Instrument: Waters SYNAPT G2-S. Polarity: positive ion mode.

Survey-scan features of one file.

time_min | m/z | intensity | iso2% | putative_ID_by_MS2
7.58 | 116.968 | 1.4e3 | - |
7.66 | 178.144 | 3.2e3 | - |
7.66 | 222.170 | 1.1e3 | - |
7.72 | 799.245 | 5.5e3 | - |
7.72 | 141.048 | 1.8e3 | - |
7.78 | 200.122 | 3.9e3 | - |
7.78 | 137.071 | 2.9e3 | - |
7.78 | 179.035 | 1.7e3 | - |
7.78 | 217.104 | 1.5e3 | - |
7.85 | 283.121 | 1.5e3 | - |
7.85 | 132.102 | 1.2e3 | - |
7.91 | 134.118 | 5.0e3 | - |
7.91 | 256.964 | 3.7e3 | - |
7.91 | 140.002 | 2.3e3 | - |
7.99 | 138.055 | 1.0e5 | 1 |
7.99 | 120.102 | 3.6e4 | - |
7.99 | 262.164 | 2.3e4 | - |
7.99 | 122.072 | 2.1e4 | - |
7.99 | 144.048 | 1.7e4 | - |
7.99 | 102.092 | 1.4e4 | - |
7.99 | 265.111 | 7.1e3 | - | C12H17N4OS+
7.99 | 174.113 | 1.8e3 | - |
8.05 | 204.123 | 2.8e4 | - |
8.05 | 160.097 | 5.6e3 | - |
8.05 | 145.050 | 5.2e3 | - |
8.05 | 201.934 | 5.1e3 | - |
8.05 | 216.054 | 4.7e3 | - |
8.05 | 281.049 | 4.4e3 | - |
8.05 | 240.232 | 2.0e3 | - |
8.05 | 233.063 | 1.3e3 | - |
8.05 | 164.128 | 1.1e3 | - |
8.13 | 136.076 | 8.0e3 | - |
8.13 | 165.055 | 4.8e3 | - |
8.13 | 123.044 | 4.8e3 | - |
8.13 | 119.050 | 4.7e3 | - |
8.13 | 147.044 | 3.4e3 | - |
8.13 | 182.081 | 2.8e3 | - |
8.13 | 124.025 | 2.4e3 | - |
8.13 | 185.960 | 2.3e3 | - |
8.13 | 280.048 | 1.7e3 | - |
8.13 | 473.936 | 1.5e3 | - |
8.13 | 836.244 | 1.3e3 | 28 |
8.13 | 326.942 | 1.2e3 | - |
8.13 | 345.038 | 1.2e3 | - |
8.19 | 126.022 | 2.9e4 | 6 |
8.19 | 163.969 | 1.2e4 | 6 |
8.19 | 288.983 | 7.2e3 | - |
8.19 | 413.997 | 5.3e3 | - |
8.19 | 108.012 | 5.2e3 | - |
8.19 | 310.965 | 2.5e3 | - |
8.19 | 348.930 | 2.2e3 | - |
8.19 | 188.128 | 2.1e3 | - |
8.19 | 241.154 | 2.0e3 | - |
8.19 | 451.952 | 1.9e3 | - |
8.19 | 326.938 | 1.8e3 | - |
8.19 | 435.977 | 1.4e3 | - |
8.19 | 169.986 | 1.4e3 | - |
8.19 | 489.907 | 1.3e3 | - |
8.19 | 203.931 | 1.2e3 | - |
8.19 | 366.901 | 1.2e3 | - |
8.25 | 364.903 | 3.3e3 | - |
8.25 | 332.955 | 1.1e3 | - |
8.25 | 200.129 | 1.1e3 | - |
8.25 | 636.900 | 1.1e3 | - |
8.25 | 308.185 | 1.1e3 | - |
8.33 | 311.160 | 1.5e4 | - |
8.33 | 205.068 | 4.0e3 | - |
8.33 | 168.044 | 1.9e3 | - |
8.33 | 139.050 | 1.8e3 | - |
8.33 | 148.097 | 1.5e3 | - |
8.33 | 171.149 | 1.3e3 | - |
8.33 | 188.176 | 1.2e3 | - |
8.38 | 344.031 | 5.9e3 | - |
8.38 | 123.056 | 4.4e3 | - |
8.38 | 219.017 | 3.2e3 | - |
8.38 | 158.997 | 3.1e3 | - |
8.38 | 226.180 | 2.6e3 | - |
8.38 | 279.039 | 2.1e3 | - |
8.38 | 202.068 | 1.9e3 | - |
8.38 | 130.087 | 1.7e3 | - |
8.38 | 141.066 | 1.5e3 | - |
8.38 | 186.076 | 1.4e3 | - |
8.46 | 248.149 | 1.7e5 | 1 |
8.46 | 203.053 | 2.4e4 | - |
8.46 | 189.076 | 7.2e3 | - |
8.46 | 110.072 | 5.3e3 | - |
8.46 | 157.061 | 3.3e3 | - |
8.46 | 130.050 | 3.0e3 | - |
8.46 | 111.056 | 2.7e3 | - |
8.46 | 156.077 | 2.6e3 | - |
8.46 | 209.154 | 1.6e3 | - |
8.46 | 383.113 | 1.3e3 | - |
8.46 | 187.108 | 1.2e3 | - |
8.46 | 187.077 | 1.2e3 | - |
8.52 | 136.062 | 1.4e3 | - |
8.60 | 116.071 | 8.1e3 | - |
8.60 | 219.026 | 5.3e3 | - |
8.60 | 687.198 | 2.8e3 | - |
8.66 | 204.134 | 7.4e3 | - |
8.66 | 761.216 | 4.0e3 | - |
8.66 | 162.112 | 2.4e3 | - |
8.71 | 194.119 | 1.5e3 | - |
8.79 | 706.127 | 1.7e3 | - |
8.79 | 510.658 | 1.4e3 | - |
8.85 | 176.875 | 1.4e5 | 19 |
8.85 | 186.106 | 8.3e4 | 5 |
8.85 | 268.051 | 6.4e4 | 12 |
8.85 | 230.096 | 5.4e4 | 5 |
8.85 | 127.033 | 1.4e4 | - |
8.85 | 184.090 | 1.3e4 | 4 |
8.85 | 164.988 | 1.1e4 | - |
8.85 | 176.128 | 8.8e3 | - |
8.85 | 452.698 | 6.9e3 | - |
8.85 | 180.983 | 6.6e3 | - |
8.85 | 495.122 | 6.1e3 | - |
8.85 | 314.786 | 6.0e3 | - |
8.85 | 779.147 | 5.8e3 | 71 |
8.85 | 224.062 | 4.5e3 | - |
8.85 | 454.696 | 4.1e3 | - |
8.85 | 160.901 | 3.8e3 | - |
8.85 | 590.610 | 3.4e3 | 62 |
8.85 | 245.107 | 3.3e3 | - |
8.85 | 508.664 | 2.5e3 | - |
8.85 | 246.934 | 2.5e3 | - |
8.85 | 284.890 | 2.4e3 | - |
8.85 | 180.872 | 2.4e3 | - |
8.85 | 316.785 | 2.3e3 | - |
8.85 | 228.080 | 2.1e3 | - |
8.85 | 283.061 | 1.8e3 | - |
8.85 | 436.724 | 1.4e3 | - |
8.85 | 554.653 | 1.2e3 | - |
8.85 | 201.116 | 1.1e3 | - |
8.85 | 754.563 | 1.1e3 | - |
8.85 | 528.629 | 1.1e3 | - |
8.93 | 297.144 | 5.4e3 | - |
8.93 | 370.753 | 4.8e3 | - |
8.93 | 705.129 | 3.8e3 | 48 |
8.93 | 245.161 | 3.6e3 | - |
8.93 | 372.751 | 2.3e3 | - |
8.93 | 412.762 | 1.7e3 | - |
8.93 | 690.560 | 1.6e3 | - |
8.93 | 321.130 | 1.5e3 | - |
8.93 | 652.608 | 1.4e3 | - |
8.93 | 365.156 | 1.3e3 | - |
8.93 | 354.780 | 1.2e3 | - |
8.99 | 160.097 | 1.8e4 | - | C7H14NO3+
8.99 | 233.078 | 2.0e3 | - |
8.99 | 752.566 | 1.3e3 | - |
9.07 | 277.104 | 1.5e3 | - |
9.07 | 100.076 | 1.5e3 | - |
9.07 | 161.099 | 1.4e3 | - |
9.13 | 351.098 | 1.1e3 | - |
9.18 | 143.082 | 3.9e4 | - |
9.18 | 417.244 | 5.0e3 | - |
9.26 | 429.239 | 1.5e3 | - |
9.26 | 224.128 | 1.5e3 | - |
9.26 | 187.144 | 1.3e3 | - |
9.26 | 155.082 | 1.2e3 | - |
9.32 | 186.112 | 4.6e3 | - |
9.32 | 192.123 | 2.7e3 | 80 |
9.40 | 129.066 | 1.5e4 | - |
9.40 | 169.134 | 3.2e3 | - |
9.40 | 194.154 | 3.1e3 | - |
9.40 | 195.977 | 2.2e3 | - |
9.40 | 132.102 | 1.5e3 | - |
9.40 | 173.129 | 1.4e3 | - |
9.46 | 154.134 | 1.2e4 | - |
9.46 | 261.126 | 1.2e4 | - |
9.46 | 362.216 | 6.4e3 | - |
9.46 | 359.102 | 6.2e3 | - |
9.46 | 240.232 | 4.1e3 | - |
9.46 | 149.023 | 1.7e3 | - |
9.46 | 268.262 | 1.4e3 | - |
9.46 | 213.123 | 1.4e3 | - |
9.46 | 375.096 | 1.2e3 | - |
9.46 | 124.087 | 1.1e3 | - |
9.54 | 469.095 | 3.0e4 | - |
9.54 | 137.046 | 4.0e3 | - |
9.54 | 514.535 | 1.1e3 | - |
9.60 | 162.315 | 2.0e3 | - |
9.60 | 162.182 | 1.9e3 | - |
9.60 | 162.338 | 1.8e3 | - |
9.60 | 162.472 | 1.5e3 | - |
9.60 | 162.438 | 1.4e3 | - |
9.60 | 162.092 | 1.3e3 | - |
9.65 | 162.113 | 2.9e6 | 1 |
9.65 | 103.039 | 1.9e5 | 1 |
9.65 | 102.092 | 4.6e4 | - |
9.73 | 162.464 | 2.4e3 | - |
9.73 | 170.033 | 1.5e3 | - |
9.79 | 132.077 | 6.4e4 | - |
9.79 | 144.103 | 2.3e3 | - |
9.79 | 114.067 | 1.4e3 | - |
9.87 | 833.237 | 1.1e4 | - |
9.87 | 170.093 | 2.6e3 | - |
9.87 | 190.144 | 1.4e3 | - |
9.87 | 173.129 | 1.3e3 | - |
9.93 | 834.236 | 1.1e4 | - |
9.93 | 118.087 | 7.7e3 | - |
9.93 | 100.076 | 3.4e3 | - |
9.93 | 837.235 | 1.3e3 | - |
10.01 | 124.087 | 2.4e3 | - |
10.01 | 190.119 | 1.2e3 | - |
10.07 | 304.175 | 8.8e4 | - |
10.07 | 130.050 | 6.8e4 | - |
10.07 | 385.128 | 4.3e4 | 6 | C14H21N6O5S+
10.07 | 146.093 | 1.4e4 | - |
10.07 | 136.062 | 1.3e4 | - |
10.07 | 745.417 | 5.9e3 | - |
10.07 | 134.028 | 5.3e3 | - |
10.07 | 207.014 | 3.4e3 | - |
10.07 | 129.066 | 2.7e3 | - |
10.07 | 306.181 | 2.1e3 | - |
10.07 | 128.082 | 1.3e3 | - |
10.12 | 250.074 | 1.0e4 | - |
10.12 | 229.155 | 3.2e3 | - |
10.12 | 612.184 | 1.6e3 | - |
10.20 | 359.203 | 3.6e4 | - |
10.20 | 156.077 | 2.5e4 | - |
10.20 | 176.103 | 7.7e3 | - |
10.20 | 216.122 | 2.5e3 | - |
10.20 | 231.170 | 2.1e3 | - |
10.20 | 236.149 | 1.8e3 | - |
10.20 | 213.123 | 1.8e3 | - |
10.26 | 110.072 | 3.9e4 | - |
10.26 | 334.185 | 1.0e4 | - |
10.26 | 216.014 | 1.1e3 | - |
10.34 | 146.118 | 6.5e4 | - |
10.34 | 217.130 | 8.5e3 | - |
10.34 | 209.170 | 1.7e3 | - |
10.40 | 332.170 | 6.9e3 | - |
10.40 | 123.056 | 1.8e3 | - |
10.40 | 145.098 | 1.1e3 | - |
10.48 | 290.159 | 3.1e4 | - |
10.48 | 176.128 | 1.6e3 | - |
10.48 | 288.144 | 1.6e3 | - |
10.48 | 356.070 | 1.2e3 | - |
10.54 | 160.133 | 1.5e5 | - |
10.54 | 101.060 | 1.6e4 | - |
10.54 | 233.149 | 2.1e3 | - |
10.60 | 276.144 | 4.8e4 | - |
10.60 | 128.954 | 1.0e4 | - |
10.60 | 195.003 | 5.3e3 | - |
10.60 | 260.026 | 4.5e3 | - |
10.60 | 252.144 | 2.7e3 | - |
10.60 | 144.928 | 2.6e3 | - |
10.60 | 273.166 | 1.3e3 | - |
10.60 | 340.882 | 1.1e3 | - |
10.68 | 258.110 | 7.0e5 | 1 | C8H21NO6P+
10.68 | 104.107 | 3.6e5 | - |
10.68 | 280.091 | 3.5e5 | - | C8H20NO6P [M+Na]+
10.68 | 221.018 | 1.2e5 | - |
10.68 | 184.073 | 2.7e4 | - |
10.68 | 342.112 | 1.1e4 | - |
10.68 | 125.000 | 5.8e3 | - |
10.68 | 198.974 | 5.5e3 | - |
10.68 | 236.992 | 5.5e3 | - |
10.68 | 217.104 | 3.1e3 | - |
10.68 | 364.095 | 3.0e3 | - |
10.68 | 336.087 | 2.6e3 | - |
10.68 | 240.100 | 2.5e3 | - |
10.68 | 274.909 | 2.1e3 | - |
10.68 | 360.123 | 2.0e3 | - |
10.68 | 199.036 | 1.4e3 | - |
10.68 | 380.873 | 1.2e3 | - |
10.68 | 836.219 | 1.1e3 | - |
10.73 | 365.104 | 1.7e5 | 3 |
10.73 | 296.065 | 3.1e4 | - |
10.73 | 267.045 | 9.4e3 | - |
10.73 | 145.050 | 8.2e3 | - |
10.73 | 325.112 | 5.6e3 | - |
10.73 | 163.060 | 4.5e3 | - |
10.73 | 127.039 | 2.2e3 | - |
10.73 | 147.003 | 1.8e3 | - |
10.73 | 290.180 | 1.4e3 | - |
10.81 | 381.078 | 6.2e3 | - |
10.81 | 342.139 | 1.5e3 | - |
10.81 | 485.129 | 1.5e3 | - |
10.87 | 306.154 | 2.1e4 | - |
10.87 | 369.212 | 4.1e3 | - |
10.87 | 189.123 | 2.3e3 | - |
10.87 | 129.103 | 1.1e3 | - |
10.95 | 156.077 | 1.0e4 | - |
10.95 | 164.921 | 5.2e3 | - |
10.95 | 357.212 | 4.6e3 | - |
10.95 | 206.151 | 1.9e3 | - |
10.95 | 180.894 | 1.5e3 | - |
11.01 | 304.160 | 4.1e3 | - |
11.01 | 310.175 | 2.5e3 | - |
11.01 | 260.171 | 1.9e3 | - |
11.07 | 261.144 | 9.0e4 | - |
11.07 | 215.138 | 2.9e3 | - |
11.07 | 344.145 | 2.0e3 | - |
11.07 | 413.264 | 1.1e3 | - |
11.15 | 348.069 | 2.2e4 | - |
11.15 | 136.062 | 7.6e3 | - |
11.15 | 160.901 | 1.3e3 | - |
11.21 | 763.214 | 1.1e3 | - |
11.34 | 401.212 | 2.6e3 | - |
11.34 | 198.089 | 2.3e3 | - |
11.34 | 478.105 | 2.2e3 | - |
11.34 | 721.504 | 1.6e3 | - |
11.34 | 266.122 | 1.2e3 | - |
11.42 | 688.197 | 1.7e3 | - |
11.42 | 100.113 | 1.3e3 | - |
11.48 | 356.190 | 1.1e3 | - |
11.54 | 181.170 | 1.2e3 | - |
11.81 | 612.178 | 1.7e3 | - |
11.89 | 427.094 | 8.6e3 | - |
11.89 | 298.052 | 7.5e3 | - |
11.89 | 449.076 | 1.9e3 | - |
11.89 | 297.144 | 1.3e3 | - |
11.95 | 664.169 | 6.2e3 | - |
11.95 | 429.089 | 1.3e3 | - |
11.95 | 762.206 | 1.3e3 | - |
12.15 | 312.166 | 1.3e3 | - |
12.42 | 527.156 | 7.3e3 | - |
12.42 | 325.112 | 3.7e3 | - |
12.48 | 613.157 | 2.2e4 | 13 |
12.48 | 543.130 | 8.3e3 | - |
12.48 | 240.232 | 3.7e3 | - |
12.48 | 484.115 | 2.9e3 | - |
12.48 | 166.107 | 1.6e3 | - |
12.48 | 145.050 | 1.4e3 | - |
12.84 | 210.089 | 1.3e3 | - |
12.89 | 184.073 | 7.3e4 | - |
12.89 | 262.050 | 7.9e3 | - |
12.89 | 286.086 | 3.2e3 | - |
12.89 | 222.028 | 1.4e3 | - |
12.95 | 612.177 | 1.6e3 | - |
13.17 | 155.978 | 1.1e3 | - |
13.23 | 134.118 | 1.4e3 | - |
13.64 | 240.964 | 1.1e3 | - |
13.78 | 198.972 | 1.8e3 | - |
13.78 | 296.169 | 1.2e3 | - |
13.83 | 170.978 | 3.5e3 | - |
13.89 | 227.183 | 1.1e3 | - |
14.30 | 203.150 | 1.1e4 | - |
14.30 | 399.035 | 1.5e3 | - |
14.30 | 158.129 | 1.1e3 | - |
14.50 | 401.071 | 2.8e3 | - |
14.50 | 264.038 | 1.7e3 | - |
14.50 | 173.989 | 1.3e3 | - |
14.58 | 246.181 | 3.2e4 | - |
14.64 | 100.076 | 1.7e3 | - |
14.64 | 266.159 | 1.4e3 | - |
14.72 | 180.998 | 2.9e3 | - |
14.72 | 177.003 | 2.6e3 | - |
14.72 | 268.263 | 1.9e3 | - |
14.72 | 228.090 | 1.1e3 | - |
14.72 | 265.000 | 1.1e3 | - |
14.77 | 156.962 | 7.5e3 | - |
14.77 | 162.988 | 2.4e3 | - |
14.91 | 239.001 | 3.0e3 | - |
14.91 | 383.061 | 1.7e3 | - |
14.97 | 297.022 | 5.7e3 | - |
14.97 | 205.035 | 4.3e3 | - |
14.97 | 138.952 | 2.4e3 | - |
14.97 | 374.999 | 2.4e3 | - |
14.97 | 140.967 | 2.3e3 | - |
14.97 | 663.456 | 1.1e3 | - |
15.05 | 263.037 | 8.9e3 | - |
15.05 | 359.025 | 2.4e3 | - |
15.05 | 155.978 | 1.3e3 | - |
15.05 | 245.027 | 1.3e3 | - |
15.11 | 417.044 | 3.0e3 | - |
15.11 | 150.113 | 1.9e3 | - |
15.11 | 189.134 | 1.2e3 | - |
15.19 | 799.237 | 1.1e3 | - |
15.25 | 357.249 | 1.7e3 | - |
15.25 | 103.956 | 1.4e3 | - |
15.25 | 722.508 | 1.1e3 | - |
15.25 | 143.014 | 1.1e3 | - |
15.30 | 832.236 | 5.9e4 | 67 |
15.30 | 281.048 | 1.9e4 | 10 |
15.30 | 161.024 | 1.7e3 | - |
15.30 | 299.020 | 1.1e3 | - |
15.52 | 415.035 | 6.2e3 | - |
15.58 | 342.017 | 2.0e3 | - |
15.66 | 192.888 | 1.5e3 | - |
15.66 | 801.632 | 1.4e3 | - |
15.66 | 813.632 | 1.4e3 | - |
15.66 | 792.700 | 1.3e3 | - |
15.66 | 194.886 | 1.2e3 | - |
15.66 | 827.657 | 1.1e3 | - |
15.66 | 754.689 | 1.1e3 | - |
15.72 | 841.664 | 3.5e3 | - |
15.72 | 815.647 | 2.9e3 | - |
15.72 | 789.631 | 2.6e3 | 17 |
15.72 | 768.702 | 1.9e3 | - |
15.78 | 808.733 | 3.3e3 | - |
15.78 | 820.734 | 2.7e3 | - |
15.78 | 782.716 | 2.6e3 | - |
15.78 | 429.087 | 2.2e3 | - |
15.78 | 834.751 | 1.6e3 | - |
15.78 | 806.717 | 1.5e3 | - |
15.78 | 846.749 | 1.5e3 | - |
15.78 | 209.165 | 1.2e3 | - |
15.78 | 327.966 | 1.1e3 | - |
15.86 | 848.767 | 4.9e3 | - | C53H102NO6+
